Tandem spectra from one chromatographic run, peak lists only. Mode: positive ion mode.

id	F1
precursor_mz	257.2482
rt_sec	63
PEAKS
• 254.960[100.0]
• 236.947[78.6]
• 230.938[47.9]
• 218.936[78.6]
• 216.926[55.1]
• 202.046[44.9]
• 201.923[67.3]
• 200.945[47.9]
• 199.914[45.9]
• 168.932[46.9]
• 148.919[52.1]
• 146.045[46.9]
• 142.985[54.1]
• 141.077[63.3]
• 133.982[54.1]
• 131.005[45.9]
• 98.976[57.1]
• 95.089[55.1]
$$$$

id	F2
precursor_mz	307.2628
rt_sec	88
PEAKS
• 287.916[48.5]
• 269.921[67.0]
• 266.904[40.2]
• 265.901[52.6]
• 245.894[93.8]
• 239.937[46.4]
• 233.894[42.3]
• 230.880[45.4]
• 229.875[48.5]
• 227.892[100.0]
• 224.947[44.3]
• 224.914[59.8]
• 209.884[49.5]
• 206.923[42.3]
• 195.901[40.2]
• 158.926[42.3]
• 152.958[53.6]
• 114.888[46.4]
$$$$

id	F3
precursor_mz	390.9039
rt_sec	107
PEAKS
• 374.834[36.5]
• 373.249[38.3]
• 363.014[38.3]
• 354.886[44.3]
• 332.986[42.6]
• 331.887[43.5]
• 329.034[34.8]
• 310.148[34.8]
• 306.742[41.7]
• 297.005[60.9]
• 292.899[39.1]
• 281.079[40.0]
• 271.918[44.3]
• 255.026[31.3]
• 222.905[32.2]
• 150.025[59.1]
• 149.020[100.0]
• 134.941[37.4]
$$$$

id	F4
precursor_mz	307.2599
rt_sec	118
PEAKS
• 271.863[34.1]
• 265.899[58.7]
• 263.903[100.0]
• 252.959[32.5]
• 239.931[41.3]
• 233.897[48.4]
• 231.893[49.2]
• 231.119[32.5]
• 231.013[38.1]
• 229.878[34.9]
• 228.926[43.7]
• 227.928[33.3]
• 222.947[47.6]
• 212.937[36.5]
• 206.926[35.7]
• 138.963[34.9]
• 124.971[32.5]
• 123.117[33.3]
$$$$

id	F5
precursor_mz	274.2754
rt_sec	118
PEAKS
• 256.907[65.6]
• 251.913[61.3]
• 234.943[46.2]
• 233.915[46.2]
• 230.930[100.0]
• 228.968[59.1]
• 223.086[48.4]
• 212.914[66.7]
• 199.929[50.5]
• 198.927[92.5]
• 194.990[47.3]
• 189.937[48.4]
• 183.914[49.5]
• 180.940[53.8]
• 153.003[57.0]
• 134.939[93.6]
• 130.996[55.9]
• 106.088[55.9]
$$$$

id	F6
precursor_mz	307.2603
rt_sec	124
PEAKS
• 290.911[41.3]
• 286.932[41.3]
• 270.998[58.7]
• 263.901[100.0]
• 259.079[40.4]
• 246.890[40.4]
• 237.880[48.6]
• 235.961[34.9]
• 234.946[41.3]
• 229.878[43.1]
• 227.881[39.5]
• 216.941[33.9]
• 202.864[41.3]
• 198.953[42.2]
• 196.989[36.7]
• 190.934[35.8]
• 182.988[44.0]
• 100.989[44.0]
$$$$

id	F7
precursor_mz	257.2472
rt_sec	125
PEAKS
• 254.952[55.0]
• 236.945[100.0]
• 234.945[43.3]
• 218.932[71.7]
• 216.938[59.2]
• 213.918[35.8]
• 203.950[44.2]
• 200.930[77.5]
• 198.922[41.7]
• 165.898[40.0]
• 158.926[35.0]
• 152.948[38.3]
• 134.948[47.5]
• 131.007[37.5]
• 113.094[33.3]
• 107.082[45.0]
• 104.981[39.2]
• 91.054[34.2]
$$$$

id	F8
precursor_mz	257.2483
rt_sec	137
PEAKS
• 252.948[100.0]
• 234.938[47.1]
• 218.937[50.7]
• 217.935[34.6]
• 216.930[85.3]
• 205.937[41.2]
• 200.922[54.4]
• 198.919[35.3]
• 181.800[33.1]
• 166.905[46.3]
• 162.923[39.0]
• 160.936[35.3]
• 144.876[48.5]
• 142.985[46.3]
• 134.041[31.6]
• 132.943[52.2]
• 123.161[36.8]
• 95.091[33.8]
$$$$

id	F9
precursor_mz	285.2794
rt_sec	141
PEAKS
• 270.906[40.9]
• 269.925[100.0]
• 267.837[35.5]
• 264.906[41.9]
• 250.910[39.8]
• 246.894[36.5]
• 232.961[34.4]
• 231.881[65.6]
• 222.914[48.4]
• 220.911[45.2]
• 210.983[41.9]
• 204.954[51.6]
• 202.912[37.6]
• 198.922[40.9]
• 182.909[41.9]
• 180.083[60.2]
• 142.030[44.1]
• 131.003[94.6]
$$$$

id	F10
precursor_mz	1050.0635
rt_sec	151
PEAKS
• 1011.858[21.6]
• 960.606[14.4]
• 956.800[11.4]
• 944.572[21.6]
• 943.973[12.0]
• 875.353[11.4]
• 787.767[18.0]
• 610.280[3.6]
• 182.041[3.6]
• 135.001[30.5]
• 131.055[13.8]
• 130.051[20.4]
• 129.053[100.0]
$$$$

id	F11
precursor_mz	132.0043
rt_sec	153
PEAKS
• 120.944[65.6]
• 116.932[100.0]
• 95.559[8.2]
$$$$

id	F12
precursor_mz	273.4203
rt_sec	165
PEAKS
• 269.918[53.5]
• 264.951[39.5]
• 262.912[56.2]
• 260.923[41.2]
• 239.933[41.2]
• 234.950[100.0]
• 230.935[77.2]
• 221.926[46.5]
• 217.961[45.6]
• 215.887[38.6]
• 214.892[44.7]
• 211.949[40.4]
• 190.988[47.4]
• 177.018[44.7]
• 170.963[36.8]
• 167.025[44.7]
• 162.984[48.2]
• 79.879[42.1]
$$$$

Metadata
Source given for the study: Bryozoan and Tunicates
Acquired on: maXis
Study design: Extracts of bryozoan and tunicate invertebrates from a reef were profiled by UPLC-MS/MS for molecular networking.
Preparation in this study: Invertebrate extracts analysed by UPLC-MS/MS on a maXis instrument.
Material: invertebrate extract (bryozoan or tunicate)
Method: UPLC-MS/MS, maXis
Title: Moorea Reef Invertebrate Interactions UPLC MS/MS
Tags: SILAC, Yeast
MassIVE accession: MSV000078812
